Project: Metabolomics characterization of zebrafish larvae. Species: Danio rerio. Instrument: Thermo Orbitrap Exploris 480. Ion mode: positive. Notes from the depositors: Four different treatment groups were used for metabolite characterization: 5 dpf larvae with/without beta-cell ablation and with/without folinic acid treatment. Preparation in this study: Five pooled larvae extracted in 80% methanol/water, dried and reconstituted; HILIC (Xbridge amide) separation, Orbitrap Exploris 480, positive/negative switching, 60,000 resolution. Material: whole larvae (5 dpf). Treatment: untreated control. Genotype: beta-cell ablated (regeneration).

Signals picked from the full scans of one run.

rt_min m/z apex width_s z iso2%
2.70 452.395 1.7e5 10 - -
2.70 540.199 1.4e5 5 - -
2.70 328.197 1.4e5 6 - -
2.70 890.575 1.3e5 13 1 -
2.70 834.717 9.4e4 12 - -
2.70 191.143 9.0e4 10 - -
2.70 223.169 8.4e4 5 - -
2.72 169.043 6.5e5 6 - -
2.72 806.694 5.0e5 13 - -
2.72 319.140 3.2e5 5 - -
2.72 347.316 2.6e5 10 - -
2.72 526.244 2.5e5 5 1 -
2.72 285.199 2.2e5 8 1 -
2.72 538.244 2.1e5 5 - -
2.72 804.687 1.8e5 16 - -
2.72 210.185 1.8e5 8 - -
2.72 792.577 1.7e5 11 - -
2.72 338.163 1.5e5 5 - -
2.72 344.073 1.4e5 4 - -
2.72 444.317 1.0e5 4 - -
2.72 342.300 1.0e5 7 - -
2.72 381.118 9.8e4 11 - -
2.72 391.342 9.1e4 9 - -
2.72 749.533 8.6e4 11 - -
2.73 272.132 4.8e5 15 - -
2.73 766.561 3.9e5 16 1 -
2.73 614.643 3.3e5 13 - -
2.73 314.179 2.3e5 7 - -
2.73 613.640 2.2e5 12 - -
2.73 601.519 1.8e5 10 - -
2.73 575.503 1.5e5 9 1 -
2.73 327.232 1.4e5 5 - -
2.73 824.543 1.2e5 7 - -
2.73 372.223 1.2e5 5 - -
2.73 612.636 1.2e5 13 - -
2.73 353.187 1.1e5 7 - -
2.73 540.448 9.8e4 7 - -
2.73 330.228 8.8e4 4 - -
2.73 336.147 8.6e4 5 - -
2.73 301.213 8.6e4 5 - -
2.74 577.519 3.4e5 17 1 -
2.74 503.207 2.8e5 5 1 -
2.74 329.189 2.2e5 7 1 -
2.74 313.075 1.8e5 11 - -
2.74 436.254 1.8e5 4 - -
2.74 394.099 1.7e5 4 - -
2.74 411.126 1.7e5 4 - -
2.74 808.549 1.6e5 8 1 -
2.74 478.311 1.5e5 5 - -
2.74 237.170 1.5e5 5 - -
2.74 416.253 1.4e5 8 - -
2.74 93.062 1.4e5 14 - -
2.74 538.301 1.2e5 5 - -
2.74 327.174 1.1e5 5 - -
2.74 609.401 1.1e5 5 2 -
2.74 294.101 9.8e4 4 - -
2.74 200.128 9.4e4 12 - -
2.74 117.102 9.2e4 11 - -
2.74 384.184 9.1e4 3 - -
2.74 286.184 8.8e4 5 - -
2.74 401.217 8.6e4 3 - -
2.74 284.207 8.2e4 3 - -
2.74 805.551 8.0e4 8 - -
2.75 651.535 7.5e5 12 - -
2.75 193.143 7.1e5 5 1 -
2.75 188.082 4.9e5 5 - -
2.75 146.980 4.7e5 16 - -
2.75 92.950 3.2e5 8 - -
2.75 297.036 2.9e5 5 - -
2.75 186.112 2.7e5 4 - -
2.75 201.112 2.5e5 5 - -
2.75 653.427 2.5e5 7 2 -
2.75 768.481 2.2e5 5 1 -
2.75 796.511 2.0e5 4 1 -
2.75 210.170 1.9e5 5 - -
2.75 631.414 1.6e5 6 2 -
2.75 229.191 1.3e5 5 - -
2.75 216.044 1.1e5 3 - -
2.75 290.142 8.7e4 5 - -
2.75 197.153 8.6e4 5 - -
2.75 117.091 8.0e4 3 - -
2.75 300.290 7.9e4 3 - -
2.76 294.191 5.8e5 4 - -
2.76 277.165 5.2e5 4 - -
2.76 215.128 4.7e5 5 - -
2.76 159.113 3.7e5 7 - -
2.76 218.139 3.1e5 4 - -
2.76 472.281 2.2e5 5 1 -
2.76 416.156 2.1e5 5 - -
2.76 303.181 2.0e5 4 - -
2.76 174.149 1.8e5 5 - -
2.76 256.191 1.7e5 4 - -
2.76 281.196 1.2e5 5 - -
2.76 219.113 1.2e5 7 - -
2.76 313.086 1.2e5 3 - -
2.76 299.148 1.1e5 3 - -
2.76 280.049 8.6e4 3 - -
2.76 448.244 8.3e4 3 - -
2.77 750.471 5.8e5 6 1 -
2.77 388.227 2.7e5 8 - -
2.77 316.212 2.7e5 7 - -
2.77 338.217 2.3e5 4 - -
2.77 294.155 1.7e5 5 - -
2.77 307.071 1.6e5 4 - -
2.77 382.244 1.5e5 3 - -
2.77 190.090 1.2e5 5 - -
2.77 596.127 1.2e5 4 - -
2.77 532.312 1.1e5 3 - -
2.77 184.170 9.6e4 3 - -
2.77 298.222 9.3e4 4 - -
2.77 426.270 9.2e4 3 - -
2.78 697.454 2.8e5 6 2 -
2.78 724.455 2.4e5 5 1 -
2.78 556.254 2.4e5 5 1 -
2.78 342.249 2.0e5 5 - -
2.78 348.127 2.0e5 5 - -
2.78 722.439 1.7e5 5 - -
2.78 305.153 1.4e5 3 - -
2.78 366.137 1.3e5 4 - -
2.78 850.519 1.3e5 5 1 -
2.78 422.239 1.0e5 3 - -
2.78 176.071 9.8e4 3 - -
2.78 319.005 9.3e4 3 - -
2.78 321.191 9.0e4 3 - -
2.78 325.222 8.3e4 5 - -
2.80 876.537 3.8e5 6 1 -
2.80 302.171 3.5e5 4 - -
2.80 719.467 3.5e5 5 2 -
2.80 565.139 3.4e5 4 1 -
2.80 285.221 3.3e5 15 - -
2.80 366.202 3.2e5 4 - -
2.80 675.440 3.0e5 6 2 -
2.80 225.112 2.4e5 5 - -
2.80 260.149 1.7e5 6 - -
2.80 708.424 1.0e5 6 - -
2.80 290.106 1.0e5 4 - -
2.80 333.144 9.4e4 3 - -
2.80 770.495 8.9e4 3 - -
2.80 268.174 8.3e4 7 - -
2.80 180.066 7.8e4 3 - -
2.81 820.476 3.7e5 4 1 -
2.81 309.052 3.5e5 4 - -
2.81 222.070 2.7e5 4 - -
2.81 296.170 2.4e5 5 - -
2.81 245.059 1.9e5 3 - -
2.81 428.312 1.6e5 5 - -
2.81 448.191 1.6e5 4 - -
2.81 386.275 1.5e5 3 - -
2.81 247.111 1.5e5 3 - -
2.81 363.220 1.5e5 3 - -
2.81 552.294 1.3e5 4 - -
2.81 208.133 1.2e5 4 - -
2.82 380.182 7.8e5 3 1 -
2.82 547.194 5.2e5 3 - -
2.82 741.480 3.9e5 5 2 -
2.82 205.159 3.3e5 3 - -
2.82 763.493 3.3e5 4 2 -
2.82 652.539 3.0e5 15 1 -
2.82 272.259 2.3e5 3 - -
2.82 288.219 2.2e5 3 - -
2.82 354.057 1.8e5 3 - -
2.82 266.106 1.8e5 4 - -
2.82 756.481 1.8e5 4 - -
2.82 430.244 1.7e5 3 - -
2.82 254.160 1.7e5 5 - -
2.82 397.110 1.7e5 3 - -
2.82 447.182 1.6e5 3 - -
2.82 315.173 1.6e5 3 - -
2.82 780.481 1.5e5 3 - -
2.82 213.148 1.5e5 4 - -
2.82 380.084 1.5e5 3 - -
2.82 661.425 1.3e5 3 - -
2.82 674.439 1.3e5 3 - -
2.82 812.540 1.1e5 18 - -
2.82 430.301 1.1e5 5 - -
2.82 372.169 1.1e5 3 - -
2.82 398.275 1.1e5 3 - -
2.82 315.098 9.8e4 3 - -
2.82 843.728 9.0e4 3 - -
2.82 374.211 7.9e4 3 - -
2.83 787.669 7.5e5 3 1 22
2.83 815.700 5.7e5 4 1 -
2.83 378.358 5.6e5 14 1 -
2.83 245.138 5.5e5 4 - -
2.83 200.164 5.0e5 3 - -
2.83 813.684 4.7e5 3 1 -
2.83 839.560 4.7e5 29 - -
2.83 422.384 4.1e5 8 1 -
2.83 752.486 3.4e5 4 1 -
2.83 814.522 3.1e5 3 1 -
2.83 204.123 3.0e5 3 - -
2.83 716.450 2.7e5 3 - -
2.83 785.506 2.6e5 4 2 -
2.83 239.103 2.5e5 5 - -
2.83 263.149 2.5e5 3 - -
2.83 172.097 2.2e5 3 - -
2.83 148.039 2.0e5 10 - -
2.83 248.095 1.9e5 3 - -
2.83 647.410 1.8e5 3 2 -
2.83 478.165 1.8e5 5 - -
2.83 676.453 1.7e5 6 - -
2.83 466.410 1.6e5 11 - -
2.83 612.411 1.6e5 7 - -
2.83 432.223 1.6e5 3 - -
2.83 841.716 1.6e5 3 - -
2.83 734.496 1.5e5 3 - -
2.83 726.470 1.5e5 4 - -
2.83 356.132 1.4e5 3 - -
2.83 226.165 1.4e5 3 - -
2.83 299.139 1.4e5 4 - -
2.83 702.472 1.4e5 5 - -
2.83 215.175 1.1e5 3 - -
2.83 164.038 9.6e4 7 - -
2.83 251.139 9.5e4 3 - -
2.83 603.383 9.2e4 4 - -
2.84 299.103 6.6e5 3 - -
2.84 313.148 5.6e5 3 - -
2.84 705.590 5.5e5 4 1 -
2.84 270.191 5.4e5 4 - -
2.84 580.148 5.3e5 4 - -
2.84 324.138 5.2e5 3 - -
2.84 298.101 4.9e5 4 - -
2.84 286.102 4.4e5 5 - -
2.84 361.331 4.3e5 13 1 -
2.84 333.173 4.1e5 4 - -
2.84 379.300 3.1e5 3 - -
2.84 459.146 3.0e5 3 - -
2.84 209.138 3.0e5 4 - -
2.84 268.089 2.7e5 3 - -
2.84 253.165 2.6e5 5 - -
2.84 548.160 2.6e5 3 - -
2.84 476.149 2.2e5 5 - -
2.84 741.592 2.1e5 3 - -
2.84 807.519 1.8e5 5 2 -
2.84 314.217 1.8e5 4 - -
2.84 316.112 1.7e5 4 - -
2.84 223.154 1.6e5 4 - -
2.84 443.170 1.3e5 3 - -
2.84 625.396 1.3e5 3 - -
2.84 829.534 1.3e5 3 2 -
2.84 405.357 1.1e5 9 - -
2.84 510.437 1.0e5 7 - -
2.84 273.054 1.0e5 3 - -
2.85 596.334 7.8e5 3 1 -
2.85 522.237 6.2e5 4 1 -
2.85 887.562 5.2e5 26 - -
2.85 361.107 4.1e5 3 - -
2.85 160.133 3.7e5 3 - -
2.85 258.170 3.0e5 4 - -
2.85 358.140 3.0e5 5 - -
2.85 636.423 2.6e5 4 - -
2.85 432.249 2.1e5 5 - -
2.85 439.147 1.7e5 3 - -
2.85 340.233 1.6e5 5 - -
2.85 331.158 1.6e5 3 - -
2.85 209.038 1.4e5 4 - -
2.85 529.363 1.1e5 4 - -
2.85 648.423 1.1e5 4 - -
2.85 221.092 1.0e5 12 - -
2.85 660.424 8.4e4 3 - -
2.86 377.157 6.7e5 3 1 -
2.86 179.078 1.9e5 3 - -
2.86 175.086 1.7e5 3 - -
2.86 620.393 1.5e5 5 - -
2.86 376.223 1.5e5 7 - -
2.86 177.048 1.2e5 3 - -
2.86 228.159 1.1e5 9 - -
2.87 434.174 6.9e5 3 1 -
2.87 184.073 6.4e5 3 - -
2.87 372.311 6.3e5 3 - -
2.87 370.295 5.6e5 3 - -
2.87 445.106 5.0e5 4 - -
2.87 762.528 4.7e5 19 1 -
2.87 256.090 4.7e5 5 - -
2.87 556.303 4.5e5 4 1 -
2.87 474.358 4.3e5 4 - -
2.87 508.221 4.2e5 3 - -
2.87 214.180 4.0e5 3 - -
2.87 392.280 4.0e5 3 - -
2.87 335.189 3.4e5 4 - -
2.87 457.364 3.3e5 3 - -
2.87 636.388 3.3e5 3 - -
2.87 533.326 3.1e5 3 - -
2.87 747.538 3.1e5 5 - -
2.87 413.338 3.1e5 4 - -
2.87 621.304 3.1e5 4 1 -
2.87 385.274 2.9e5 5 - -
2.87 483.379 2.9e5 3 - -
2.87 528.272 2.8e5 3 - -
2.87 422.327 2.7e5 3 - -
2.87 243.059 2.6e5 3 - -
2.87 583.324 2.5e5 3 - -
2.87 594.377 2.5e5 3 - -
2.87 606.378 2.5e5 4 - -
2.87 328.233 2.4e5 3 - -
2.87 628.406 2.3e5 4 - -
2.87 506.325 2.2e5 4 - -
2.87 232.191 2.2e5 3 - -
2.87 524.335 2.1e5 3 - -
2.87 267.181 2.1e5 3 - -
2.87 614.427 2.0e5 4 - -
2.87 510.356 2.0e5 3 - -
2.87 386.327 2.0e5 3 - -
2.87 310.132 1.9e5 7 - -
2.87 477.249 1.9e5 4 - -
2.87 627.293 1.8e5 3 - -
2.87 622.407 1.8e5 4 - -
2.87 713.449 1.8e5 3 - -
2.87 480.278 1.7e5 3 - -
2.87 735.463 1.7e5 3 - -
2.87 591.353 1.6e5 3 - -
2.87 436.306 1.6e5 3 - -
2.87 573.303 1.6e5 3 - -
2.87 548.307 1.5e5 3 - -
2.87 676.419 1.5e5 3 - -
2.87 503.348 1.4e5 3 - -
2.87 548.370 1.4e5 4 - -
2.87 558.319 1.3e5 3 - -
2.87 862.561 1.3e5 4 1 -
2.87 481.364 1.3e5 3 - -
2.87 599.320 1.2e5 3 - -
2.87 402.270 1.2e5 4 - -
2.87 553.200 1.1e5 3 - -
2.87 408.222 1.1e5 5 - -
2.87 358.244 1.0e5 3 - -
2.87 414.322 9.7e4 8 - -
2.87 490.321 9.3e4 3 - -
2.87 662.439 8.9e4 4 - -
2.87 738.431 8.1e4 5 - -
2.89 556.340 6.5e5 3 1 -
2.89 358.295 6.2e5 3 - -
2.89 433.306 6.0e5 4 1 -
2.89 636.315 5.7e5 3 1 -
2.89 308.070 5.7e5 3 - -
2.89 489.096 5.4e5 3 - -
2.89 508.340 5.3e5 3 - -
2.89 546.355 4.5e5 4 - -
2.89 630.422 4.1e5 4 1 -
2.89 371.327 4.0e5 4 - -
2.89 603.292 3.8e5 3 1 -
2.89 666.434 3.8e5 3 - -
2.89 356.280 3.5e5 4 - -
2.89 448.344 3.5e5 3 - -
2.89 142.087 3.4e5 3 - -
2.89 584.335 3.1e5 3 - -
2.89 268.118 3.0e5 4 - -
2.89 396.311 2.9e5 3 - -
2.89 454.293 2.9e5 3 - -
2.89 524.298 2.8e5 5 - -
2.89 502.293 2.6e5 3 - -
2.89 478.292 2.6e5 3 - -
2.89 601.335 2.5e5 3 - -
2.89 566.327 2.5e5 3 - -
2.89 366.264 2.5e5 3 - -
2.89 492.309 2.4e5 4 - -
2.89 361.274 2.4e5 3 - -
2.89 721.586 2.4e5 3 - -
2.89 240.232 2.4e5 3 - -
2.89 196.097 2.3e5 3 - -
2.89 344.280 2.2e5 4 - -
2.89 462.322 2.2e5 3 - -
2.89 397.311 2.0e5 5 - -
2.89 420.311 2.0e5 3 - -
2.89 368.279 1.9e5 3 - -
2.89 480.308 1.8e5 4 - -
2.89 269.085 1.8e5 5 - -
2.89 622.371 1.8e5 4 - -
2.89 626.391 1.8e5 4 - -
2.89 564.307 1.7e5 4 - -
2.89 610.372 1.7e5 3 - -
2.89 395.295 1.7e5 6 - -
2.89 438.298 1.7e5 3 - -
2.89 387.322 1.7e5 2 - -
2.89 350.171 1.7e5 3 - -
2.89 562.286 1.5e5 3 - -
2.89 645.304 1.5e5 3 - -
2.89 680.387 1.5e5 5 - -
2.89 419.151 1.5e5 4 - -
2.89 230.140 1.4e5 5 - -
2.89 381.276 1.4e5 2 - -
2.89 662.331 1.4e5 2 - -
2.89 416.283 1.4e5 3 - -
2.89 176.074 1.4e5 5 - -
2.89 399.358 1.4e5 3 - -
2.89 235.118 1.3e5 8 - -
2.89 418.296 1.3e5 3 - -
2.89 313.274 1.3e5 3 - -
2.89 577.371 1.2e5 5 - -
2.89 650.405 1.0e5 5 - -
2.90 360.363 2.2e5 4 - -
2.90 330.264 9.8e4 3 - -
2.90 465.307 8.9e4 3 - -
2.91 304.300 1.8e5 3 - -
2.91 366.250 1.2e5 4 - -
2.92 393.152 2.3e5 6 - -
2.92 487.299 1.7e5 5 - -
2.92 320.106 1.6e5 5 - -
2.92 377.284 1.3e5 5 - -
2.92 324.130 1.1e5 6 - -
2.92 265.165 9.2e4 7 - -
